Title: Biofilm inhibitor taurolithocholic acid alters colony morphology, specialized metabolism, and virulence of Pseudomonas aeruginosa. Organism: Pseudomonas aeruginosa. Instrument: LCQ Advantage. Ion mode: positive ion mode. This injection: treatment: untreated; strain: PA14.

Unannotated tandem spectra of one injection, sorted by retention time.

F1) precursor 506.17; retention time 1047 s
# large
249.09 275.03 383.86 388.73 398.68 411.02 426.35 453.88 505.79
# medium
301.26 366.82 375.38 376.15 380.73 431.83 446.34 458.81 469.66 488.93
# small
449.66

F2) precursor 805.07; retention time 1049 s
# large
412.99 414.00
# medium
512.95 683.79 725.53 786.90 805.19
# small
787.73

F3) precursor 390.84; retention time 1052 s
# large
148.87 166.67 278.61
# medium
260.40

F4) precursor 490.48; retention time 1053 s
# large
266.59 378.10 378.72 409.27
# medium
204.33 247.17 248.49 262.74 265.93 298.44 315.33 348.66 364.69 368.41 386.62 390.81 395.86 410.25 442.42 450.20 453.90 462.16 473.05 474.02
# small
280.84 440.61

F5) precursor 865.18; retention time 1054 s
# large
474.84 506.43 865.00
# medium
316.49 334.39 351.97 379.81 488.67 489.38 490.70 491.58 492.32 505.49 707.29 727.50 802.76
# small
325.53 364.85 366.08 478.42 503.93 818.53 841.36

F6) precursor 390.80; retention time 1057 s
# large
148.85 166.60 278.61
# medium
260.35

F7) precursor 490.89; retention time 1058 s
# large
266.57 378.67 410.15
# medium
228.86 298.57 369.82 398.00 409.32 438.36
# small
278.46

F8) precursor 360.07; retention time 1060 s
# large
360.08
# medium
161.85 162.55 222.55 224.82 226.90 250.97 286.43 288.60 297.00 299.65 311.95 315.73 324.76 345.84 349.62

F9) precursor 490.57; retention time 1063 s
# large
266.70 378.61 409.75
# medium
230.41 265.37 280.41 298.31 313.50 350.42 394.10 410.67 416.21 427.49 432.81 456.30 475.96
# small
282.48 297.04 325.11 446.82

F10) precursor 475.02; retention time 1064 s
# large
334.48 348.72 352.26 362.68 366.20 380.22 394.18 474.91
# medium
316.89 348.00 350.39 351.17 365.38 369.63 378.04 379.09 397.01 426.08
# small
364.21 384.07 394.82

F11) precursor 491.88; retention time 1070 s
# large
266.66 378.65 379.78
# medium
267.43 285.11 297.20 334.43 348.45 357.93 361.25 366.42 380.60 396.71 397.35 410.05 411.03 491.70
# small
408.47 418.68 427.48 489.95

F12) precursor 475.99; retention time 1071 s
# large
334.13 334.82 335.61 351.96 352.78 353.54 363.13 366.30 367.31 380.07 381.15 394.34 395.50 475.98
# medium
316.90 348.47 349.80 350.79 363.93 369.63 378.11 388.85 431.49 467.24 474.02
# small
378.92 393.71 417.28 457.75

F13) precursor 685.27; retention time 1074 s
# large
428.75 429.85 685.11
# medium
354.45 358.00 359.75 385.72 447.21 522.50 550.15 573.08 584.85 631.90 653.22 667.08 668.07
# small
326.12 355.60 373.51 445.93 466.91

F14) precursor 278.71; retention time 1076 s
# large
166.47 204.26
# medium
148.78 209.93 214.33 222.58 250.39 260.74 261.81 264.68 279.01
# small
106.70 249.59

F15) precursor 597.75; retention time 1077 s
# large
186.27 306.24 354.13 361.77 417.48 541.26 579.98
# medium
166.70 177.68 212.57 242.52 249.51 298.35 305.24 354.75 355.75 391.74 402.75 409.85 416.76 466.37 484.57 485.27 492.94 496.84 497.96 498.61 499.90 551.04 565.48 579.12 583.79 593.89 597.99
# small
468.76

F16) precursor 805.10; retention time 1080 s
# large
412.97 413.99
# medium
547.13 740.89 805.24
# small
745.53

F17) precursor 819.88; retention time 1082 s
# large
380.00 397.40 583.42 638.65 744.48 802.17
# medium
503.11 715.96 717.39 759.21 784.99

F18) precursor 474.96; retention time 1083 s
# large
334.50 348.67 351.94 352.59 362.67 366.16 380.24 394.34 474.88
# medium
316.81 350.26 363.51 378.05 379.13 393.37 398.24 409.97
# small
250.35 337.71 364.55 368.31 391.75

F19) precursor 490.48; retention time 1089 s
# large
266.62 378.68 410.24
# medium
248.71 353.28 364.57 367.45 381.76 409.20 416.36 440.49 482.12 486.49
# small
366.36 392.11 403.63 406.05 475.15

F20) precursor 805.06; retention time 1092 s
# large
413.08 414.04
# medium
754.81 786.78 796.44 803.38
# small
412.45

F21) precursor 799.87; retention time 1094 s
# large
624.41 633.20 652.72 690.64 737.03 753.70 756.19
# medium
527.83 760.35 783.37 787.62

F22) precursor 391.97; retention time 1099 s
# large
148.82 166.65 260.37 278.65
# medium
112.59 279.69
# small
149.89

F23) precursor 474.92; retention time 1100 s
# large
334.55 348.63 352.36 362.75 365.53 366.40 380.26 394.28 474.88
# medium
316.77 333.11 350.72 351.42 364.11 376.81 379.15 392.32
# small
250.61 361.11 377.95 418.48

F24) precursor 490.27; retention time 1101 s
# large
266.59 378.69 410.26
# medium
230.05 246.85 283.76 297.89 317.61 334.18 348.46 350.59 352.84 364.25 364.96 377.65 379.82 436.55 442.48 444.98 482.98 488.76
# small
200.61

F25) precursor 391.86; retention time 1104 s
# large
148.87 166.64 260.27 278.61
# small
149.86

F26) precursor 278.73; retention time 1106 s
# large
166.65 204.50 264.45 278.61
# medium
80.81 130.62 136.46 149.06 222.82 231.65 246.78 249.31

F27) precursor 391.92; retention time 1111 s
# large
148.88 166.64 260.32 278.63
# small
180.66 259.17

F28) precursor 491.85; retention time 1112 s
# large
266.69 365.80 378.62
# medium
200.45 296.39 298.01 334.77 366.50 379.92 385.82 387.93 397.30 398.39 409.75 411.09 417.39 433.08 434.74 435.96 441.52 460.67 468.63 474.75 477.61 484.02 491.99
# small
249.67 305.49 348.09 350.89 356.88

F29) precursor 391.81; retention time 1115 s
# large
148.87 166.62 260.37 278.62
# small
112.52 259.25

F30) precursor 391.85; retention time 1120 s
# large
148.85 166.65 260.30 278.63
# small
112.54

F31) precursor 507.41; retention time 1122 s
# large
345.86 350.81 381.42 390.81 394.01 395.24 417.99 443.94 507.49
# medium
238.68 259.66 283.70 311.56 321.62 335.85 337.62 348.20 368.04 376.64 378.84 382.48 407.75 418.98 428.91 431.67 432.68 446.58 461.45 470.74 476.80 487.35 488.31

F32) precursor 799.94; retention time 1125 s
# large
365.06 641.02 645.92 664.56 680.36 725.54 754.20 782.36 790.15 791.19 800.08
# medium
426.58 662.10 781.19

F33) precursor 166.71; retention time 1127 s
# large
119.80 134.68 148.71 152.49
# medium
84.65 104.63 120.93 133.37 136.23 149.33 151.61 163.28 166.71

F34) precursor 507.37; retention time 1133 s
# large
350.95 361.75 394.60 425.32 429.02 430.62 461.33 461.96 484.44 491.39 492.17 507.00
# medium
207.63 256.38 276.68 283.98 319.36 337.68 360.40 364.36 367.01 368.30 381.62 382.51 403.87 422.40 426.82 436.69 445.44 448.08 480.40 489.89

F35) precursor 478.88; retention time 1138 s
# large
250.80 338.44 344.71 350.69 353.99 355.15 356.31 367.87 369.99 383.58 398.27
# medium
209.08 240.44 320.53 336.87 352.33 362.88 364.95 366.47 368.56 380.81 382.37 384.28 386.20 423.54 449.66 460.21

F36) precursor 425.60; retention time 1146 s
# large
148.78 368.66 407.99 415.01
# medium
259.12 350.27

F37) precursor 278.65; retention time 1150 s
# large
148.60 162.81 166.57 204.20 204.81 250.88 263.89 278.83
# medium
149.86 203.03 220.88 232.76 259.56 264.55

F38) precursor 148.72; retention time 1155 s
# large
116.53
# medium
115.49 133.76 134.53 148.69

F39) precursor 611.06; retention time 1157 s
# large
298.31 354.78 355.83 387.43 439.05 505.42 556.82 566.51 595.08 610.97
# medium
238.52 331.32 371.09 391.65 411.08 466.20 513.61 560.91 564.18 573.33 602.27
# small
373.76

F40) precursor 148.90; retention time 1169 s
# large
116.52 148.94
# medium
115.81 133.93 134.55
